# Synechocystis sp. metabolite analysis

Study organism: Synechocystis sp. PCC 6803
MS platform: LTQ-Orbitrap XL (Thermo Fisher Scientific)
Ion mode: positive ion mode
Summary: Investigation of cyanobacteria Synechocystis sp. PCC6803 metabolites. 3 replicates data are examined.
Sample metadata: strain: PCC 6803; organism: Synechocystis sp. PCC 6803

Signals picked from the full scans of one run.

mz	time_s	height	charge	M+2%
724.4478	514	1.0e5	1	-
570.8266	514	9.1e4	-	-
180.1019	514	5.6e4	-	-
792.2719	514	5.5e4	-	-
229.1410	514	5.2e4	-	-
266.2325	514	5.0e4	-	-
260.1492	514	4.9e4	-	-
1140.6101	514	4.8e4	1	-
752.4430	514	4.7e4	1	-
962.6050	514	4.2e4	1	-
492.2050	514	4.1e4	-	-
242.1386	514	3.9e4	-	-
554.2634	514	3.4e4	-	-
1038.5430	514	3.0e4	1	-
1480.4000	517	1.2e5	3	-
368.1273	517	7.9e4	-	-
216.0491	517	7.1e4	-	-
775.2929	517	4.8e4	-	-
1111.0535	517	4.4e4	-	-
1110.8026	517	4.0e4	2	-
515.2809	517	3.7e4	-	-
470.2230	517	3.7e4	-	-
1492.4199	517	3.6e4	-	-
964.5048	517	3.3e4	1	-
738.4635	520	8.9e4	1	-
1486.7440	520	3.8e4	1	-
1487.0788	520	3.4e4	-	-
1492.7545	520	3.3e4	-	-
1488.0595	520	3.2e4	3	-
282.1196	523	4.7e4	-	-
484.1746	523	3.6e4	-	-
994.4893	526	1.1e5	1	17
229.1546	526	6.1e4	-	-
252.1090	526	5.6e4	-	-
164.0740	526	3.7e4	-	-
980.4998	532	2.2e5	1	13
210.0621	532	1.7e5	-	-
298.1145	532	1.1e5	-	-
419.6830	532	8.4e4	2	-
235.1854	532	7.9e4	-	-
